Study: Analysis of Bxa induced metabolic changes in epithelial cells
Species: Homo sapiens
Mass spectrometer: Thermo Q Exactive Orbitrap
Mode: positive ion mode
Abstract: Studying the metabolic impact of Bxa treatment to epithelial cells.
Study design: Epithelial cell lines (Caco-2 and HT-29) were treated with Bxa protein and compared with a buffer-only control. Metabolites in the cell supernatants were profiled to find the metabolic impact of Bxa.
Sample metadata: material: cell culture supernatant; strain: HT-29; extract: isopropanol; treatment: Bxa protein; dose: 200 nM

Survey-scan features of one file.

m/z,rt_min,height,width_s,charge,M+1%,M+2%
269.994,7.94,3.2e5,7,1,5,-
346.010,7.95,5.3e5,5,1,9,-
288.290,8.00,3.1e5,23,-,-,-
198.185,8.00,3.0e5,36,-,-,-
132.066,8.00,2.5e5,4,1,5,-
232.154,8.02,2.8e6,4,1,12,1
300.979,8.04,2.5e5,3,1,5,8
330.005,8.04,2.4e5,3,1,6,6
314.031,8.05,6.0e5,3,1,6,-
285.005,8.05,4.0e5,3,1,5,-
120.003,8.05,3.2e5,3,-,-,-
456.106,8.09,2.4e5,2,1,13,-
147.076,8.10,1.9e6,1,-,-,-
130.050,8.10,3.6e6,1,-,-,-
527.143,8.10,7.7e5,2,1,13,2
359.092,8.10,5.4e5,3,1,10,-
84.044,8.10,4.0e5,1,-,-,-
543.117,8.10,2.1e5,2,1,17,4
191.040,8.11,8.5e5,4,1,5,1
207.014,8.11,3.4e5,3,1,5,7
695.194,8.11,2.2e5,2,1,20,-
169.058,8.12,3.6e6,1,1,7,-
337.110,8.12,2.8e5,10,-,-,-
185.032,8.13,1.9e6,4,-,-,-
167.022,8.13,2.5e5,8,-,-,-
147.076,8.13,2.1e7,1,-,-,-
84.044,8.13,2.7e6,1,-,-,-
84.044,8.14,3.0e6,2,-,-,-
130.050,8.16,3.4e7,2,1,5,1
101.071,8.16,5.9e5,4,1,3,-
148.073,8.16,2.6e5,4,1,5,-
147.076,8.16,4.3e7,3,1,6,1
84.044,8.16,4.1e6,3,1,4,-
152.032,8.16,9.1e5,8,1,5,1
169.058,8.17,6.0e6,3,1,5,-
151.048,8.17,1.1e6,8,1,5,-
130.050,8.18,3.2e7,2,1,6,1
147.076,8.19,3.4e7,2,-,-,-
315.128,8.19,2.3e5,9,1,12,-
203.139,8.19,2.1e5,3,1,10,-
116.071,8.21,3.3e6,2,1,0,-
116.071,8.22,3.9e6,2,1,0,-
70.065,8.22,2.7e5,3,1,3,-
117.074,8.22,2.3e5,3,1,2,-
130.050,8.24,6.7e6,3,-,-,-
191.040,8.24,7.1e5,8,-,-,-
170.062,8.24,2.7e5,4,-,-,-
247.167,8.28,2.8e6,8,1,13,-
170.081,8.28,8.1e5,6,1,8,-
288.290,8.28,2.7e5,9,1,18,-
124.087,8.29,3.4e5,6,1,6,-
118.086,8.29,2.4e5,9,-,-,-
132.102,8.29,2.4e5,8,-,-,-
218.139,8.30,3.1e6,3,1,11,1
104.107,8.32,6.8e6,2,-,-,-
137.071,8.32,4.3e6,3,1,7,-
137.071,8.33,4.2e6,3,1,7,-
104.107,8.35,2.2e7,1,1,6,-
104.107,8.36,2.4e7,3,1,0,-
147.076,8.37,6.3e5,3,-,-,-
104.107,8.37,2.6e7,3,1,6,-
132.077,8.38,5.2e6,4,1,0,-
104.107,8.40,1.5e7,2,1,0,-
285.128,8.40,3.2e5,2,1,7,-
263.146,8.40,3.1e5,3,1,9,-
154.059,8.41,7.5e5,3,1,4,-
136.048,8.41,4.4e5,3,1,3,-
170.033,8.41,3.4e5,3,1,3,6
132.077,8.41,5.1e6,3,1,0,-
133.080,8.41,2.1e5,3,1,2,-
218.114,8.42,4.5e6,1,-,-,-
240.095,8.42,2.6e6,1,-,-,-
198.185,8.42,2.3e5,8,-,-,-
501.166,8.42,4.9e5,2,1,17,-
200.103,8.45,3.2e5,1,-,-,-
147.076,8.46,1.7e6,2,1,5,1
218.113,8.47,7.2e7,3,1,9,1
435.220,8.47,1.3e7,3,1,18,2
201.087,8.47,3.2e6,3,1,9,1
130.050,8.47,1.3e6,4,1,5,-
200.103,8.47,5.3e5,2,1,8,-
184.060,8.47,4.5e5,3,1,8,-
240.095,8.49,1.9e7,4,1,9,-
457.202,8.49,7.7e6,5,1,18,2
256.070,8.49,6.8e6,5,1,9,8
176.103,8.49,2.6e5,4,1,8,-
219.111,8.49,3.4e5,5,-,-,-
479.184,8.50,3.8e5,6,1,18,-
132.077,8.50,2.2e5,3,-,-,-
198.185,8.51,2.4e5,3,-,-,-
501.166,8.53,6.9e5,2,1,14,2
262.078,8.53,3.7e5,3,1,7,-
620.710,8.53,2.5e5,2,2,48,-
104.107,8.57,7.3e5,2,-,-,-
118.086,8.58,3.3e5,6,-,-,-
196.170,8.61,2.4e5,32,-,-,-
170.081,8.61,7.0e5,33,-,-,-
349.018,8.61,5.5e5,4,1,10,36
184.986,8.62,3.3e5,11,1,6,37
198.185,8.62,3.2e5,17,-,-,-
104.107,8.62,5.2e5,3,-,-,-
204.123,8.66,4.2e6,4,1,10,1
146.118,8.68,1.4e6,3,1,8,-
129.066,8.70,7.0e5,3,1,5,-
128.019,8.70,4.5e5,1,-,-,-
288.290,8.71,3.5e5,48,-,-,-
156.102,8.71,3.8e5,2,1,8,2
110.009,8.73,1.7e6,2,-,-,-
151.035,8.74,2.4e6,2,1,13,15
242.000,8.75,1.0e6,6,1,24,30
265.016,8.75,6.7e5,6,1,24,28
151.035,8.76,2.4e6,7,1,5,15
128.019,8.76,2.3e6,3,1,14,15
110.009,8.76,1.8e6,7,1,3,14
223.989,8.76,7.7e5,6,1,22,27
337.970,8.76,2.7e5,4,1,34,40
151.035,8.76,2.4e6,1,1,5,15
111.009,8.76,2.2e5,8,-,-,-
146.118,8.77,8.2e5,5,-,-,-
128.019,8.80,2.2e6,7,1,3,-
118.086,8.82,3.5e5,9,-,-,-
198.185,8.83,3.1e5,15,-,-,-
110.009,8.85,8.2e5,4,-,-,-
141.066,8.89,3.4e5,4,1,6,-
118.086,8.90,1.1e6,3,-,-,-
162.112,8.91,5.6e6,3,1,8,1
118.086,8.92,1.9e6,3,-,-,-
239.967,8.93,2.9e5,10,1,11,15
143.997,8.96,4.0e5,4,-,-,-
125.986,8.98,2.0e6,1,1,3,-
84.960,8.98,5.2e5,6,-,-,-
167.013,8.99,3.6e5,9,1,6,-
118.086,9.00,2.5e6,4,-,-,-
84.960,9.00,5.1e5,2,-,-,-
255.944,9.00,3.2e5,15,1,6,1
125.986,9.01,2.0e6,4,-,-,-
143.997,9.01,4.5e5,17,-,-,-
196.170,9.01,2.1e5,6,-,-,-
125.986,9.04,1.8e6,2,-,-,-
84.960,9.04,4.7e5,2,-,-,-
118.086,9.05,1.9e7,3,1,5,-
119.089,9.07,1.2e6,2,1,2,-
140.068,9.08,4.2e5,5,1,4,-
257.147,9.08,5.3e5,3,1,10,-
119.089,9.09,1.1e6,1,1,2,-
118.086,9.10,1.9e7,3,1,5,-
125.986,9.13,1.6e6,5,-,-,-
118.086,9.14,7.5e6,2,-,-,-
229.118,9.14,2.5e5,5,1,12,-
167.013,9.14,2.8e5,9,-,-,-
125.986,9.17,1.4e6,2,-,-,-
125.986,9.19,1.4e6,7,-,-,-
170.081,9.19,3.7e5,10,1,9,-
118.086,9.20,1.3e6,1,-,-,-
196.170,9.21,2.3e5,12,-,-,-
198.185,9.23,3.4e5,31,-,-,-
84.960,9.23,3.0e5,3,-,-,-
241.031,9.24,1.6e6,6,1,7,9
277.137,9.24,5.0e5,3,1,9,1
255.155,9.24,3.3e5,3,1,9,-
263.146,9.26,1.0e6,3,1,9,1
292.198,9.27,6.9e5,11,1,10,-
259.072,9.31,6.7e5,6,1,7,1
197.101,9.31,5.0e5,6,1,6,-
130.097,9.31,2.3e5,6,1,4,-
175.119,9.32,3.5e7,4,1,7,-
349.231,9.32,3.1e6,5,1,13,1
371.213,9.32,5.1e5,7,1,12,1
523.343,9.32,3.0e5,4,1,19,3
158.092,9.32,2.6e5,4,-,-,-
125.986,9.34,5.7e5,2,-,-,-
144.102,9.34,2.4e5,4,-,-,-
189.135,9.36,2.2e5,4,1,7,-
176.116,9.38,2.1e5,8,-,-,-
118.086,9.40,4.7e5,2,-,-,-
158.117,9.40,8.2e5,4,1,9,-
125.986,9.41,5.9e5,5,-,-,-
125.986,9.44,5.8e5,7,-,-,-
118.086,9.46,4.6e5,1,-,-,-
110.071,9.46,4.5e5,1,-,-,-
178.059,9.46,2.5e5,2,-,-,-
118.086,9.48,4.6e5,2,-,-,-
110.071,9.49,5.5e5,3,1,5,-
229.155,9.49,5.4e5,4,1,11,-
147.113,9.50,1.6e6,1,1,3,-
130.086,9.50,8.4e5,1,-,-,-
156.077,9.50,4.8e6,7,1,7,1
116.071,9.50,3.1e5,8,1,4,-
110.071,9.51,5.8e5,9,1,5,-
133.097,9.51,2.7e5,7,1,5,-
178.059,9.52,4.2e5,11,1,6,-
84.081,9.54,1.7e6,2,1,3,-
130.086,9.55,1.0e7,3,1,6,-
231.065,9.55,3.9e5,8,1,7,-
477.271,9.55,3.8e5,4,1,17,2
499.253,9.55,2.8e5,4,-,-,-
147.113,9.55,1.9e7,5,1,0,-
84.081,9.55,1.8e6,1,1,5,-
148.116,9.55,1.3e6,6,1,2,-
129.102,9.55,5.5e5,3,1,3,-
